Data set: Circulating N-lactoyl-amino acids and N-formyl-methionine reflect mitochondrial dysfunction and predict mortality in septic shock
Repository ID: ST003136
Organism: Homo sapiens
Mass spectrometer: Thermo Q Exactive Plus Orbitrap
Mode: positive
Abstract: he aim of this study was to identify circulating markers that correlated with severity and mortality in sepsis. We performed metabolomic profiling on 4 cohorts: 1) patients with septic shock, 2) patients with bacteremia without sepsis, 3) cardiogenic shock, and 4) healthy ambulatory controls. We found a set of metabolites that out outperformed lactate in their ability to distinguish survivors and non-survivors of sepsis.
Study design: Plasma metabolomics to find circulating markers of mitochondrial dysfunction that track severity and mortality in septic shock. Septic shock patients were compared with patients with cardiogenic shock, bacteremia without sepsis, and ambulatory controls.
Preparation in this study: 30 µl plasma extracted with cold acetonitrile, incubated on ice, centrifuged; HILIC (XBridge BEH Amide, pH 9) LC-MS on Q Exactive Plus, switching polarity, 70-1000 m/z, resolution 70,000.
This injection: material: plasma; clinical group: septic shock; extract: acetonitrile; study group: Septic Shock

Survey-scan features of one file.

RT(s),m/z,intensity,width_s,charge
292,188.103,6.4e5,7,-
292,155.081,5.4e5,6,-
292,217.118,4.2e5,7,-
292,160.097,3.8e5,6,-
292,315.105,3.5e5,6,-
292,198.087,3.1e5,6,-
292,190.107,2.6e5,7,-
292,240.123,2.3e5,6,-
292,758.568,1.6e5,14,-
292,453.117,1.6e5,6,-
292,74.024,1.6e5,6,-
292,172.096,1.6e5,6,-
292,103.087,1.5e5,7,-
292,73.078,1.2e5,7,-
292,136.043,1.1e5,7,-
292,485.162,1.0e5,6,-
292,96.081,7.6e4,8,-
292,237.087,7.2e4,12,-
292,501.198,4.9e4,12,-
293,243.101,9.1e5,6,-
293,212.103,9.0e5,7,1
293,130.050,5.1e5,7,-
293,196.072,3.8e5,6,-
293,601.265,1.3e5,6,-
293,140.070,1.1e5,7,-
293,228.098,1.1e5,5,-
293,115.061,9.6e4,8,-
293,187.071,8.7e4,5,-
293,761.586,5.7e4,17,-
293,337.142,5.6e4,12,-
294,262.165,1.1e6,6,1
294,259.086,9.0e5,8,1
294,523.047,8.8e5,6,1
294,398.033,7.7e5,7,-
294,251.036,6.1e5,6,-
294,773.076,5.6e5,5,1
294,108.011,4.6e5,7,-
294,493.130,3.5e5,5,-
294,273.018,2.8e5,7,-
294,158.081,2.7e5,7,-
294,545.029,2.5e5,7,-
294,473.169,2.5e5,6,-
294,795.058,2.2e5,5,-
294,159.113,2.1e5,12,-
294,127.021,2.0e5,7,-
294,188.128,2.0e5,7,-
294,192.102,1.8e5,6,-
294,618.144,1.7e5,5,-
294,176.092,1.6e5,7,-
294,648.062,1.4e5,5,-
294,501.065,1.3e5,5,-
294,670.043,1.2e5,5,-
294,309.138,1.2e5,7,-
294,301.118,1.1e5,9,-
294,99.066,1.1e5,8,-
294,817.040,1.1e5,6,-
294,143.048,1.1e5,7,-
294,127.019,9.8e4,7,-
294,98.035,9.6e4,13,-
294,631.216,9.4e4,5,-
294,400.028,9.2e4,5,-
294,163.978,8.8e4,8,-
294,186.124,8.1e4,5,-
294,797.054,7.2e4,5,-
294,653.198,7.0e4,5,-
294,188.074,6.9e4,8,-
294,218.092,5.7e4,7,-
294,422.010,5.4e4,7,-
294,188.092,5.1e4,8,-
296,316.136,1.1e6,7,1
296,294.154,9.8e5,7,1
296,104.082,7.0e5,6,-
296,85.028,6.3e5,5,-
296,652.338,5.0e5,6,1
296,420.015,4.6e5,7,-
296,322.156,4.0e5,6,-
296,120.102,3.9e5,7,-
296,254.161,3.5e5,8,-
296,418.170,3.3e5,6,-
296,300.174,3.3e5,7,-
296,167.048,3.2e5,7,-
296,423.126,3.0e5,6,-
296,441.996,2.3e5,6,-
296,381.105,2.1e5,8,1
296,153.066,1.8e5,8,-
296,295.000,1.8e5,9,-
296,128.107,1.5e5,19,-
296,208.106,1.2e5,6,-
296,397.079,1.1e5,6,-
296,216.030,7.6e4,5,-
296,372.237,7.5e4,5,-
296,637.295,6.8e4,5,-
296,279.134,5.4e4,14,-
297,548.233,5.6e5,5,1
297,316.982,2.5e5,7,-
297,332.110,1.6e5,9,-
297,475.064,1.5e5,7,-
297,553.188,1.4e5,8,-
297,528.183,1.4e5,9,-
297,105.068,1.1e5,5,-
